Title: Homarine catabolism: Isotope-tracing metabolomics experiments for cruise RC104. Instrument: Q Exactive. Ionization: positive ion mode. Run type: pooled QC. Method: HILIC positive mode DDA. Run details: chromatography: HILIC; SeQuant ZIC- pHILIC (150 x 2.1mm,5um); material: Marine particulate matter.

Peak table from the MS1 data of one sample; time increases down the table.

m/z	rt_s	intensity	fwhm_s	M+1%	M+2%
385.1465	147	2.4e4	6	-	-
315.3004	147	1.8e4	18	-	-
159.1127	147	1.7e4	21	-	-
86.0844	147	1.5e4	62	-	-
440.2486	147	1.3e4	9	-	-
143.1542	149	1.5e4	105	-	-
189.1314	149	7.9e3	12	-	-
165.0676	150	4.0e4	78	-	-
142.1226	150	4.0e4	18	-	-
298.0965	150	1.7e4	22	-	-
270.1545	150	1.4e4	13	-	-
137.9838	150	9.2e3	22	-	-
258.1810	151	2.2e4	46	-	-
124.1122	151	1.5e4	15	-	-
275.0907	151	9.4e3	34	-	-
235.9128	151	8.4e3	69	-	-
82.0657	151	8.1e3	19	-	-
163.0327	153	9.3e3	56	-	-
62.9824	155	3.8e4	162	-	-
84.0579	155	3.4e4	10	-	-
228.1440	155	1.8e4	46	-	-
205.1069	155	8.2e3	22	-	-
144.9274	156	3.9e4	153	-	-
124.0412	156	3.6e4	41	-	-
166.0461	156	2.5e4	56	-	-
212.0739	156	8.1e3	35	-	-
175.0964	157	3.7e4	47	-	-
258.1163	157	1.5e4	19	-	-
225.1595	159	3.5e4	37	-	-
89.0714	159	2.4e4	37	-	-
186.9439	159	1.8e4	53	-	-
261.1161	159	1.6e4	33	-	-
120.9724	159	1.6e4	46	-	-
143.0484	159	1.2e4	80	-	-
165.0399	159	1.2e4	28	-	-
166.0498	159	1.0e4	119	-	-
146.0600	159	8.2e3	32	-	-
302.1707	159	8.0e3	22	-	-
210.1335	160	2.2e4	55	-	-
79.0218	162	2.6e4	31	-	-
139.0865	162	2.1e4	31	-	-
147.9592	162	1.2e4	93	-	-
122.0064	163	2.6e4	49	-	-
113.0712	163	1.5e4	34	-	-
182.0235	163	9.3e3	53	-	-
215.0886	163	8.8e3	38	-	-
124.0969	165	1.5e4	33	-	-
213.0943	166	9.8e3	6	-	-
142.0516	166	9.6e3	56	-	-
194.0923	166	8.6e3	31	-	-
188.0243	166	7.9e3	205	-	-
185.1032	168	1.9e4	27	-	-
227.1540	168	7.5e3	15	-	-
97.0481	169	2.7e4	27	-	-
99.0557	171	2.9e4	46	-	-
314.1805	171	8.8e3	31	-	-
84.0579	175	3.3e4	16	-	-
233.9146	175	8.5e3	194	-	-
83.0657	177	2.0e4	56	-	-
170.9697	178	1.3e4	34	-	-
256.0587	178	1.0e4	59	-	-
215.0889	178	7.8e3	28	-	-
148.0966	180	2.1e4	9	-	-
167.0926	181	1.2e4	31	-	-
213.0943	183	8.5e3	21	-	-
313.1430	183	7.6e3	35	-	-
84.0579	184	3.3e4	18	-	-
148.0966	184	2.3e4	10	-	-
216.0951	184	8.8e3	88	-	-
124.0412	185	2.2e4	44	-	-
83.0560	185	1.5e4	6	-	-
166.0974	188	2.2e4	33	-	-
149.0709	188	1.1e4	43	-	-
204.1423	188	8.7e3	21	-	-
138.0549	191	1.2e4	145	-	-
124.0437	191	8.7e3	47	-	-
116.1265	196	8.1e3	162	-	-
246.0363	197	9.5e3	52	-	-
96.0641	199	8.0e3	65	-	-
153.1022	200	9.9e3	41	-	-
219.1226	200	8.2e3	27	-	-
87.0558	202	4.7e4	28	-	-
210.0794	202	1.1e4	34	-	-
342.1755	202	8.3e3	44	-	-
334.0691	203	1.4e4	35	-	-
148.0967	205	1.4e4	21	-	-
151.0116	205	8.2e3	109	-	-
287.0135	206	1.2e4	33	-	-
367.3315	206	8.5e3	201	-	-
289.0114	209	1.1e4	34	-	-
192.1229	211	1.3e4	34	-	-
332.0713	211	1.3e4	33	-	-
318.1119	211	1.2e4	25	-	-
111.0394	211	1.2e4	28	-	-
155.0338	211	1.0e4	21	-	-
217.0886	212	1.3e4	35	-	-
172.1524	212	1.1e4	96	-	-
186.1852	212	1.0e4	29	-	-
199.1886	212	8.4e3	31	-	-
213.0939	212	7.5e3	9	-	-
74.0607	214	1.9e4	43	-	-
142.0974	214	1.6e4	25	-	-
112.0620	214	1.5e4	23	-	-
134.0812	214	1.4e4	28	-	-
82.0657	214	1.4e4	37	-	-
139.0726	214	1.3e4	32	-	-
281.1493	214	8.8e3	49	-	-
171.0991	214	7.7e3	9	-	-
215.0890	215	1.6e4	26	-	-
270.1545	215	1.4e4	32	-	-
228.2321	215	1.3e4	51	-	-
166.1073	215	9.6e3	44	-	-
199.1803	217	1.4e4	115	-	-
233.1494	221	2.1e4	54	-	-
279.0448	221	1.4e4	31	-	-
153.0909	221	9.1e3	35	-	-
253.1061	222	1.8e4	35	-	-
124.1121	222	1.6e4	29	-	-
233.1858	224	4.4e4	35	-	-
168.0654	224	7.8e3	26	-	-
125.0379	225	2.5e4	69	-	-
141.0658	225	1.4e4	34	-	-
216.0962	225	1.3e4	44	-	-
98.0604	225	1.1e4	72	-	-
178.0722	225	9.9e3	23	-	-
253.1280	225	9.5e3	37	-	-
610.1836	225	7.9e3	68	-	-
223.1175	227	1.9e4	38	-	-
179.0636	227	8.9e3	94	-	-
136.0215	227	8.7e3	177	-	-
245.0953	230	8.5e3	42	-	-
227.1388	231	1.1e4	40	-	-
111.0443	233	2.5e4	31	-	-
221.0953	233	1.2e4	39	-	-
211.1073	233	1.2e4	17	-	-
205.1069	233	1.0e4	40	-	-
372.2490	236	2.9e4	40	-	-
190.1549	236	8.3e3	26	-	-
230.1385	237	1.0e4	31	-	-
215.1389	237	1.0e4	55	-	-
128.0707	238	3.5e4	35	-	-
128.0465	238	1.1e4	20	-	-
84.0579	241	3.4e4	19	-	-
176.0917	241	1.7e4	25	-	-
125.0364	241	1.7e4	27	-	-
127.0494	241	9.8e3	28	-	-
290.1707	241	9.0e3	57	-	-
94.0530	243	9.8e3	197	-	-
86.0970	244	1.4e4	47	-	-
211.1074	244	1.1e4	15	-	-
217.1069	246	1.6e4	12	-	-
151.1157	247	3.8e4	44	-	-
156.9541	249	9.9e3	21	-	-
253.1179	249	9.9e3	38	-	-
215.0883	249	8.4e3	33	-	-
258.2789	250	8.7e3	178	-	-
219.1338	252	3.6e4	50	-	-
80.9484	255	1.4e4	8	-	-
168.9459	255	1.4e4	19	-	-
106.9718	255	1.1e4	152	-	-
171.1378	255	8.0e3	27	-	-
214.0644	256	4.5e4	36	-	-
246.0541	256	1.5e4	31	-	-
211.1075	256	1.0e4	19	-	-
194.0672	258	1.2e4	27	-	-
316.1879	264	9.9e3	122	-	-
276.1075	265	1.3e4	33	-	-
202.2164	265	7.9e3	50	-	-
226.1289	267	3.5e4	45	-	-
84.0579	269	3.3e4	30	-	-
195.1227	269	2.1e4	28	-	-
176.0351	269	8.2e3	27	-	-
99.0557	271	1.9e4	54	-	-
146.0811	271	9.5e3	92	-	-
144.1382	273	4.6e4	28	10	-
141.0882	273	2.0e4	25	-	-
199.1110	273	1.4e4	27	-	-
89.0795	273	1.2e4	13	-	-
217.1069	274	8.9e3	40	-	-
223.1075	275	8.9e3	47	-	-
260.1602	281	1.7e4	111	-	-
137.0685	283	2.8e4	28	-	-
188.9575	284	4.5e4	60	-	-
210.1067	284	2.0e4	29	-	-
95.0495	284	1.1e4	44	-	-
149.0709	284	8.5e3	35	-	-
215.0889	284	8.0e3	39	-	-
108.0685	286	8.2e3	157	-	-
125.0379	287	2.3e4	7	-	-
112.0620	287	1.8e4	29	-	-
190.9572	289	4.6e4	54	-	-
258.1697	289	9.9e3	47	-	-
86.0799	289	7.8e3	202	-	-
78.9563	293	1.9e4	155	-	-
270.1106	293	9.5e3	29	-	-
272.1108	293	8.0e3	28	-	-
270.1042	295	1.7e4	37	-	-
269.1008	296	3.9e4	37	-	-
120.1020	296	3.4e4	23	-	-
271.1075	296	1.1e4	32	-	-
